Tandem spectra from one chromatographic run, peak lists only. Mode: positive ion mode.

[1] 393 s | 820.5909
132.992, 60
142.981, 29
176.986, 46
177.988, 47
221.979, 40
264.975, 48
308.964, 52
314.926, 31
315.064, 36
326.967, 31
484.945, 38
686.019, 30
759.010, 33
803.001, 86
803.999, 66
816.860, 45
817.009, 100
817.968, 40
818.019, 56
818.812, 78
818.883, 30
819.018, 38

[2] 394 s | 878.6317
132.990, 100
162.964, 32
211.997, 32
220.979, 40
227.068, 39
277.004, 32
292.946, 32
318.988, 33
336.870, 35
352.973, 57
364.865, 51
437.459, 39
562.973, 33
678.937, 47
818.054, 35
824.983, 43
861.006, 89
862.006, 40
874.016, 33
875.897, 51
875.972, 41
876.929, 68

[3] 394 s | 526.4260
127.057, 7
132.991, 18
176.986, 15
181.066, 7
220.979, 10
226.968, 5
242.976, 7
244.964, 9
271.067, 6
282.966, 6
326.969, 29
327.973, 5
364.874, 11
491.017, 6
493.948, 5
494.445, 6
507.012, 10
508.025, 8
509.040, 100
510.045, 19
511.007, 5
524.034, 12

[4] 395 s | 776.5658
127.056, 17
132.989, 54
133.994, 24
176.987, 99
220.978, 54
264.975, 23
276.915, 19
308.970, 21
316.936, 18
326.973, 18
346.928, 19
396.959, 25
464.991, 19
514.025, 21
548.175, 19
590.935, 22
759.001, 100
760.010, 83
760.983, 27
773.010, 65
774.013, 56
774.880, 30

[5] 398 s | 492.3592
101.991, 6
117.009, 6
132.992, 17
176.984, 12
220.974, 6
332.949, 6
383.961, 7
384.462, 9
392.465, 15
392.971, 9
394.938, 10
395.451, 7
461.500, 7
475.000, 8
483.505, 100
484.006, 53
484.509, 21
485.009, 6
485.983, 16
486.481, 8
488.967, 10
489.972, 8

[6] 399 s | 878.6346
121.014, 12
132.990, 42
176.984, 21
186.987, 13
220.979, 23
264.973, 12
352.952, 18
359.054, 13
396.951, 12
440.956, 12
449.972, 14
450.010, 12
528.944, 17
529.592, 12
648.470, 12
817.008, 11
858.912, 13
861.007, 100
862.012, 18
874.926, 13
875.772, 14
875.898, 13

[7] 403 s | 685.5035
127.058, 23
132.990, 100
133.991, 19
174.972, 17
176.985, 95
183.078, 24
220.980, 47
264.978, 31
271.069, 44
272.078, 15
315.064, 56
316.064, 33
352.963, 19
355.031, 18
359.053, 19
370.974, 18
396.957, 20
458.958, 20
502.948, 74
503.951, 23
681.963, 16
682.951, 15

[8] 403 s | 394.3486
97.992, 3
99.047, 5
113.079, 4
127.056, 5
130.993, 3
132.991, 27
150.987, 5
151.994, 3
176.985, 17
183.079, 8
194.983, 92
195.989, 11
198.984, 6
207.026, 4
220.984, 3
246.996, 6
271.064, 4
284.852, 3
335.343, 4
377.056, 100
378.062, 23
379.059, 10

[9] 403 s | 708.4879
120.983, 6
132.991, 7
148.991, 6
171.000, 5
175.892, 5
182.971, 5
234.998, 5
260.975, 6
322.848, 5
364.875, 100
365.879, 26
366.881, 11
381.017, 5
407.918, 6
499.570, 6
504.938, 8
540.002, 5
689.010, 6
704.039, 28
705.043, 29
705.991, 8
706.042, 8

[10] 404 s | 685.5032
117.005, 17
127.057, 14
132.990, 100
176.983, 57
177.987, 15
183.081, 19
220.979, 58
221.982, 17
227.076, 22
264.975, 18
271.069, 41
272.070, 14
282.972, 26
308.970, 18
315.064, 28
396.966, 25
414.957, 21
458.949, 17
465.044, 15
502.946, 35
503.946, 32
641.018, 22

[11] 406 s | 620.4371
165.008, 25
176.987, 22
189.999, 22
222.937, 26
227.024, 26
238.959, 22
266.965, 22
273.996, 23
321.011, 100
380.842, 24
384.119, 45
413.003, 24
463.021, 25
599.021, 36
600.039, 60
601.033, 38
616.038, 31
616.854, 27
617.050, 59
617.982, 24
618.058, 53
618.163, 35

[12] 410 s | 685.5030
127.145, 11
133.085, 28
143.106, 11
177.112, 52
183.207, 17
221.138, 32
265.165, 32
271.259, 14
297.026, 12
309.192, 17
315.288, 16
316.298, 12
333.298, 12
339.116, 11
355.277, 39
387.250, 12
447.303, 15
503.302, 51
504.312, 16
681.422, 12
682.448, 16
685.510, 100

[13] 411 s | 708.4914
105.032, 4
107.092, 4
193.126, 4
221.125, 4
289.222, 4
337.113, 4
355.293, 5
365.135, 100
366.140, 18
367.140, 6
430.372, 4
439.323, 5
443.890, 4
475.293, 5
506.310, 4
544.604, 5
673.476, 6
693.454, 8
704.540, 17
705.546, 16
706.462, 6
708.491, 95

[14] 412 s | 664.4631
111.079, 5
120.089, 4
177.102, 4
184.081, 4
210.151, 4
221.142, 4
225.161, 4
244.142, 4
275.011, 4
325.204, 6
327.264, 4
355.282, 6
365.139, 8
381.330, 4
470.136, 4
589.385, 4
619.448, 5
643.488, 10
660.513, 16
661.519, 15
662.438, 6
664.467, 100

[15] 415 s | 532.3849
104.069, 9
109.103, 9
119.087, 16
185.221, 11
197.002, 8
201.122, 8
209.181, 9
217.069, 11
223.136, 10
233.221, 9
249.144, 9
271.229, 9
277.211, 9
285.111, 10
352.257, 9
397.243, 9
403.277, 10
451.317, 11
467.256, 10
512.417, 9
529.350, 14
532.387, 100

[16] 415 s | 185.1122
98.957, 6
99.965, 5
113.021, 5
118.945, 6
143.052, 6
143.949, 5
144.000, 5
145.931, 6
153.014, 5
159.066, 6
161.971, 6
162.056, 6
163.939, 9
165.086, 11
169.055, 5
183.098, 16
185.114, 100

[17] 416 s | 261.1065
149.892, 7
175.018, 5
177.158, 7
207.139, 6
209.147, 10
227.168, 6
228.175, 8
243.205, 6
244.046, 7
258.165, 6
259.094, 8
261.108, 100

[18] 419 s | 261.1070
109.103, 7
142.081, 6
144.107, 6
153.085, 6
200.061, 6
206.115, 7
212.081, 6
224.106, 6
225.145, 6
227.161, 5
243.242, 5
259.087, 15
261.108, 100

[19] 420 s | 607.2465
96.054, 7
105.033, 45
109.066, 7
137.131, 7
163.074, 100
164.081, 7
206.084, 7
221.117, 13
249.147, 8
265.127, 7
293.174, 8
313.285, 7
337.100, 8
338.112, 7
365.135, 15
367.156, 11
370.127, 11
415.729, 7
427.180, 9
428.188, 10
445.364, 9
487.221, 8

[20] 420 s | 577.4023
107.086, 8
141.089, 8
147.110, 8
149.060, 8
175.147, 10
195.142, 9
197.016, 8
261.106, 25
261.861, 8
262.112, 12
269.247, 8
295.203, 9
337.103, 36
338.104, 11
365.137, 26
366.140, 16
397.164, 8
397.344, 56
398.350, 34
524.349, 8
575.355, 10
575.412, 100

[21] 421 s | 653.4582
124.075, 6
133.085, 5
137.129, 4
155.095, 5
163.072, 5
177.115, 5
221.115, 5
285.277, 5
311.255, 7
315.188, 3
337.103, 89
338.109, 30
339.106, 3
355.266, 4
365.136, 9
483.361, 5
484.366, 5
621.378, 4
644.943, 7
645.447, 5
645.929, 7
653.462, 100

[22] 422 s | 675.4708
95.080, 5
149.059, 7
163.074, 8
266.203, 5
293.214, 7
335.179, 5
337.104, 40
338.110, 8
343.151, 9
360.177, 15
365.136, 100
366.136, 20
367.176, 5
387.239, 6
483.359, 7
511.260, 5
616.264, 5
644.941, 5
659.415, 5
659.476, 7
672.408, 6
673.434, 5

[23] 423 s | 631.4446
111.073, 2
133.085, 6
177.111, 4
261.108, 30
262.113, 5
287.084, 3
317.181, 4
334.097, 3
337.098, 4
365.135, 2
385.162, 4
409.122, 23
410.127, 10
507.197, 13
609.919, 2
622.934, 3
623.440, 3
623.963, 2
625.412, 4
629.235, 100
629.398, 3
631.448, 56

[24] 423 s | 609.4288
102.066, 12
105.032, 17
133.086, 14
135.118, 11
163.075, 34
164.077, 13
165.079, 8
177.112, 8
187.148, 9
221.116, 13
265.134, 9
267.156, 9
333.184, 7
370.131, 8
393.360, 7
395.365, 83
396.368, 26
600.920, 14
601.429, 17
601.929, 8
607.449, 8
609.437, 100

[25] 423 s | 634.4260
124.078, 8
133.084, 21
146.090, 8
318.203, 8
333.190, 8
337.102, 24
338.110, 11
383.207, 11
397.255, 16
405.752, 8
410.124, 9
425.344, 11
601.922, 8
622.933, 9
623.442, 23
625.928, 10
630.076, 11
631.238, 10
631.446, 100
631.950, 53
632.449, 33
634.422, 30

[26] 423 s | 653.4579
107.090, 4
111.043, 3
121.099, 4
203.098, 3
205.160, 3
221.127, 4
269.160, 4
283.154, 4
295.192, 3
337.104, 100
337.237, 4
338.107, 24
339.108, 4
361.681, 4
365.135, 13
366.137, 8
483.371, 6
484.362, 5
621.443, 4
650.426, 4
651.388, 4
653.455, 22

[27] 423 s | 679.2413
97.099, 6
105.070, 4
107.090, 3
115.057, 4
118.101, 4
157.101, 4
221.107, 4
241.160, 4
335.199, 4
337.102, 48
338.104, 10
339.110, 6
352.185, 4
363.843, 4
365.135, 100
366.137, 36
367.141, 9
377.202, 3
491.333, 5
504.236, 4
644.430, 4
677.395, 6

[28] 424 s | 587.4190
105.073, 4
111.123, 3
113.058, 5
124.078, 4
133.087, 7
144.081, 4
161.131, 3
177.110, 4
239.162, 4
256.259, 5
289.162, 4
301.090, 3
309.184, 4
416.207, 4
536.372, 4
551.329, 4
561.962, 4
578.910, 17
579.408, 14
579.912, 9
585.757, 4
587.424, 100

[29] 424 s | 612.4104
133.088, 15
145.100, 12
152.154, 6
173.135, 7
177.099, 7
221.133, 10
267.158, 22
297.249, 8
337.099, 13
395.364, 100
396.368, 40
397.372, 9
502.825, 7
597.452, 8
600.925, 8
601.467, 11
601.927, 9
603.404, 7
609.436, 69
609.936, 60
610.440, 29
612.418, 25

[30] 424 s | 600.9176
102.065, 8
111.041, 7
163.076, 10
177.078, 7
255.209, 7
259.089, 13
261.109, 29
317.710, 7
343.152, 10
365.134, 100
366.130, 19
458.786, 7
557.395, 7
564.406, 10
597.397, 8
597.889, 10
598.343, 9
598.413, 7
598.890, 9
599.305, 7
599.366, 7
600.920, 20

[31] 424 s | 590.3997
124.078, 4
133.084, 14
177.111, 4
221.145, 5
239.151, 6
254.149, 4
329.306, 8
333.181, 5
337.103, 17
338.107, 9
365.137, 6
411.369, 4
567.324, 4
578.910, 24
579.410, 12
579.903, 9
581.384, 9
581.881, 6
587.422, 100
587.926, 61
588.426, 29
590.403, 34

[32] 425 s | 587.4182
102.068, 4
111.117, 4
133.086, 10
167.116, 4
221.157, 4
267.119, 4
285.279, 5
308.244, 4
348.735, 4
365.140, 4
394.186, 4
435.261, 4
494.768, 4
556.899, 7
578.914, 18
579.415, 11
579.904, 5
581.380, 4
581.904, 4
584.373, 4
584.474, 5
587.422, 100

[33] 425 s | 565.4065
89.062, 2
133.084, 6
155.099, 4
177.108, 3
265.149, 3
305.150, 3
309.194, 3
337.106, 5
339.728, 2
340.217, 3
365.138, 4
377.223, 4
450.283, 2
458.779, 3
536.303, 3
556.895, 19
557.394, 19
557.895, 6
558.395, 3
559.370, 5
559.870, 3
565.410, 100

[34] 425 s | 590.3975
133.083, 16
134.085, 12
195.125, 11
283.171, 11
295.155, 10
313.270, 14
317.707, 9
337.102, 17
337.200, 9
338.101, 10
365.132, 13
557.400, 11
578.904, 13
579.404, 27
581.378, 13
581.890, 18
582.383, 9
587.423, 91
587.925, 100
588.168, 10
588.428, 32
590.406, 52

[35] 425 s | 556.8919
131.081, 7
133.086, 18
222.146, 8
254.140, 8
274.187, 8
295.678, 14
299.254, 11
329.300, 10
352.753, 8
371.770, 8
386.222, 9
415.806, 10
417.356, 9
439.273, 8
450.275, 8
458.781, 13
459.838, 8
537.377, 8
548.383, 36
554.363, 10
555.351, 9
556.896, 100

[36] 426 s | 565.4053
117.091, 3
131.070, 2
133.085, 3
144.076, 2
177.112, 4
195.128, 3
221.138, 4
243.149, 4
251.130, 3
337.099, 3
365.135, 6
366.131, 2
408.063, 2
435.373, 3
535.887, 3
548.394, 4
556.895, 19
557.397, 11
557.894, 3
559.375, 5
563.393, 6
565.410, 100

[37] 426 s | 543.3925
133.085, 14
177.111, 4
197.221, 3
230.152, 3
233.078, 4
290.172, 3
321.116, 4
328.254, 3
330.311, 3
337.103, 7
366.134, 3
375.228, 3
525.374, 3
533.958, 3
534.884, 39
535.385, 29
535.886, 7
536.311, 3
537.368, 8
537.857, 3
540.344, 3
543.398, 100

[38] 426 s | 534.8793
124.082, 12
133.084, 10
143.109, 7
199.120, 7
201.111, 7
257.185, 7
285.279, 7
309.186, 7
317.706, 7
327.757, 10
337.102, 8
366.134, 8
371.788, 9
428.260, 11
436.773, 10
437.269, 10
503.318, 6
526.365, 18
531.376, 14
532.365, 11
533.359, 7
534.883, 100

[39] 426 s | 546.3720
133.085, 14
177.111, 7
178.117, 5
221.138, 10
329.305, 5
330.296, 6
333.185, 6
337.103, 26
377.209, 5
407.330, 5
467.367, 5
529.366, 5
534.885, 36
535.388, 37
535.890, 29
537.360, 37
537.860, 10
538.363, 6
543.397, 57
543.898, 100
544.400, 34
546.377, 50

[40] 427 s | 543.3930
133.086, 8
155.101, 3
177.111, 6
199.123, 3
252.165, 3
317.705, 3
337.102, 3
363.233, 3
436.778, 3
508.370, 4
512.872, 3
513.376, 4
525.368, 4
534.882, 34
535.384, 22
535.882, 16
536.387, 5
537.361, 10
537.862, 6
540.391, 3
540.443, 3
543.396, 100

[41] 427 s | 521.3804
102.066, 4
133.084, 11
163.075, 5
177.109, 8
285.277, 4
289.161, 4
320.174, 3
328.254, 4
329.309, 5
365.131, 3
406.244, 4
414.762, 6
421.240, 4
504.351, 5
512.869, 57
513.370, 42
513.875, 13
514.378, 4
515.343, 8
515.851, 7
516.350, 6
521.383, 100

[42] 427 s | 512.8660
127.146, 10
184.102, 11
199.124, 18
232.129, 17
243.150, 13
265.169, 12
274.183, 11
295.684, 22
299.165, 11
349.778, 11
350.281, 10
365.132, 13
406.246, 10
407.246, 10
415.263, 17
468.843, 11
503.282, 11
504.367, 25
504.854, 26
510.353, 18
511.352, 14
512.871, 100

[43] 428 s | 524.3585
133.086, 23
173.129, 8
241.257, 11
265.162, 10
330.308, 8
365.133, 19
377.214, 12
414.760, 12
415.760, 8
504.858, 8
509.378, 8
512.870, 75
513.373, 71
513.871, 31
514.381, 12
514.880, 10
515.350, 33
515.852, 16
516.356, 9
521.385, 100
521.884, 81
522.386, 55

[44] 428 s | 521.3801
102.066, 5
133.085, 11
163.075, 10
177.111, 6
195.108, 5
199.125, 9
414.760, 15
481.334, 6
490.863, 8
504.859, 6
505.381, 6
505.848, 5
506.367, 7
512.868, 72
513.366, 23
513.871, 13
515.345, 22
515.843, 7
518.894, 5
519.287, 5
519.342, 6
521.382, 100

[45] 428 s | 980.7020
111.110, 3
133.083, 7
163.110, 2
177.111, 4
217.080, 2
249.159, 2
267.163, 2
279.246, 2
302.177, 3
338.973, 3
341.198, 2
365.138, 3
397.232, 2
501.382, 2
549.359, 2
625.383, 2
699.321, 3
708.341, 2
801.505, 3
963.692, 3
964.695, 3
980.708, 100

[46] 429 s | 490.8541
133.084, 21
155.098, 7
177.110, 9
221.134, 11
243.144, 17
285.281, 16
305.744, 8
328.260, 8
331.207, 7
349.771, 7
354.214, 8
373.204, 8
384.235, 11
384.726, 16
392.749, 16
393.244, 17
453.372, 8
482.342, 11
482.844, 15
483.363, 8
488.339, 9
490.859, 100

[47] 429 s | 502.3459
102.066, 7
117.088, 7
133.085, 18
177.109, 13
221.137, 14
261.108, 8
285.274, 7
328.255, 7
349.774, 8
375.195, 8
482.339, 8
490.856, 66
491.358, 38
491.859, 26
492.362, 16
493.336, 34
493.834, 31
494.340, 9
499.370, 100
499.871, 66
500.370, 15
502.346, 55

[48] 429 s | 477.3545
102.066, 4
124.079, 4
133.084, 9
177.108, 6
197.224, 4
199.125, 3
221.139, 5
276.156, 4
295.693, 3
305.745, 5
329.303, 4
362.222, 7
370.733, 7
373.213, 5
460.330, 8
468.842, 100
469.342, 49
469.843, 21
471.319, 26
471.827, 8
472.326, 7
477.356, 82

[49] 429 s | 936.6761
95.059, 2
133.089, 4
135.116, 3
137.059, 2
177.111, 4
208.124, 2
327.286, 3
395.361, 2
433.259, 2
442.507, 2
568.035, 2
640.006, 2
667.552, 2
678.326, 2
701.590, 2
884.075, 2
908.430, 2
919.653, 6
920.650, 2
933.568, 3
934.653, 3
936.681, 100

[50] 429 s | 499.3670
133.086, 14
157.098, 8
261.106, 24
289.167, 8
307.258, 7
337.102, 11
338.110, 8
347.318, 7
392.751, 12
466.285, 7
469.347, 9
469.845, 8
479.381, 9
482.851, 8
490.855, 65
491.358, 67
491.861, 18
493.335, 27
493.835, 13
493.985, 7
494.325, 10
499.368, 100

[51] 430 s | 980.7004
105.077, 9
129.074, 9
143.082, 8
149.092, 12
182.103, 9
230.079, 8
297.118, 10
359.216, 8
369.213, 9
369.336, 8
385.073, 8
395.364, 8
412.367, 11
443.261, 8
524.321, 9
531.969, 8
635.397, 8
913.080, 10
963.669, 9
963.716, 9
978.610, 13
980.710, 100

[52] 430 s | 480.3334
133.084, 25
199.125, 8
221.136, 12
285.283, 8
305.753, 8
327.761, 9
333.191, 10
362.225, 9
370.733, 11
371.731, 8
373.207, 10
468.842, 99
469.344, 100
469.844, 48
470.344, 13
471.323, 75
471.822, 24
472.327, 15
477.356, 73
477.857, 60
478.357, 10
480.335, 59

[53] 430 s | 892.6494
115.055, 1
117.090, 1
133.086, 1
139.042, 1
161.118, 1
177.111, 1
180.094, 1
182.092, 1
197.224, 1
210.142, 1
221.137, 1
265.159, 1
285.278, 1
309.190, 1
329.302, 1
434.320, 1
529.310, 1
875.630, 6
876.640, 2
877.629, 1
889.543, 1
892.656, 100

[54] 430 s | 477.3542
107.087, 6
133.084, 17
177.115, 7
265.166, 7
329.306, 8
349.767, 8
352.757, 9
353.220, 7
362.219, 13
362.722, 9
370.734, 12
423.360, 8
446.824, 9
460.338, 8
460.829, 9
468.843, 100
469.341, 49
469.844, 16
471.322, 28
471.824, 18
472.320, 13
477.359, 99

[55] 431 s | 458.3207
133.085, 11
177.112, 16
276.151, 9
286.279, 12
325.287, 9
340.209, 20
340.709, 11
348.717, 24
349.217, 13
351.200, 21
351.704, 11
421.341, 10
446.831, 38
447.332, 100
447.834, 25
449.307, 71
449.809, 61
450.310, 20
455.344, 30
455.840, 22
456.348, 21
458.324, 52

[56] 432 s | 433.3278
107.092, 7
133.086, 14
199.120, 7
254.146, 12
261.206, 6
274.179, 6
285.277, 10
318.188, 30
326.704, 9
329.184, 28
329.300, 8
404.284, 7
415.257, 9
416.314, 9
416.802, 13
424.817, 100
425.317, 56
425.821, 12
426.314, 8
427.296, 68
427.799, 16
433.334, 38

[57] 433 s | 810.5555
133.085, 5
184.072, 9
212.073, 3
241.250, 3
289.161, 4
307.183, 4
307.274, 3
337.106, 7
365.135, 4
423.227, 4
480.401, 4
483.356, 5
789.591, 5
790.604, 5
790.683, 4
800.463, 3
806.611, 28
807.504, 3
807.615, 22
808.387, 5
808.633, 7
810.564, 100

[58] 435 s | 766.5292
137.134, 7
139.115, 6
184.078, 7
221.148, 6
280.191, 6
307.185, 6
309.182, 5
337.100, 6
338.099, 6
345.210, 6
352.242, 6
365.127, 6
419.230, 5
449.306, 10
457.229, 5
743.002, 7
745.541, 11
747.562, 8
755.415, 6
762.584, 11
763.587, 9
766.538, 100

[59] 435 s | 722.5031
96.089, 3
105.067, 2
114.104, 3
127.103, 3
133.096, 2
134.096, 2
140.081, 3
189.020, 3
215.137, 3
227.119, 4
281.247, 3
307.262, 3
373.282, 3
397.235, 3
411.357, 3
691.506, 3
701.526, 5
718.556, 18
719.556, 18
720.442, 4
720.563, 4
722.507, 100

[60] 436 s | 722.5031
175.110, 4
201.038, 4
233.069, 4
254.140, 4
291.191, 5
309.277, 4
356.246, 4
382.098, 4
457.314, 4
463.269, 4
474.301, 4
500.400, 4
584.439, 4
591.574, 4
630.996, 4
635.338, 4
718.549, 7
719.412, 5
719.453, 6
719.568, 10
720.564, 4
722.508, 100

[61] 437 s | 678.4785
93.069, 3
149.027, 3
163.078, 3
280.251, 3
307.283, 3
311.224, 3
337.104, 60
337.201, 3
338.106, 15
338.147, 3
365.134, 100
365.208, 3
366.138, 17
367.142, 3
437.332, 4
503.768, 4
524.832, 3
628.447, 3
658.514, 7
674.533, 15
675.532, 7
678.482, 76

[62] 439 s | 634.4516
107.082, 5
121.102, 4
169.200, 4
175.129, 4
178.116, 7
183.105, 5
227.062, 4
317.696, 4
322.127, 4
327.268, 5
337.105, 8
375.298, 4
435.253, 5
539.374, 5
540.233, 4
613.474, 8
615.515, 5
630.500, 6
631.431, 7
631.513, 17
632.481, 6
634.458, 100

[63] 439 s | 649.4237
149.060, 6
184.975, 6
211.057, 6
231.100, 6
256.083, 6
268.160, 5
271.199, 5
281.240, 6
297.245, 5
337.104, 100
337.318, 7
338.110, 7
339.119, 9
357.185, 6
365.140, 13
373.232, 5
486.401, 6
599.448, 6
601.840, 6
645.509, 7
647.443, 7
649.430, 40

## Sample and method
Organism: Homo sapiens
Instrument: maXis
Study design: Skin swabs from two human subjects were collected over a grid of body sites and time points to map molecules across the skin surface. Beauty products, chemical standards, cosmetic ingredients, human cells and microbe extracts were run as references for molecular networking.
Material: skin swab
Data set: Topobiographical molecular analysis of human skin
MassIVE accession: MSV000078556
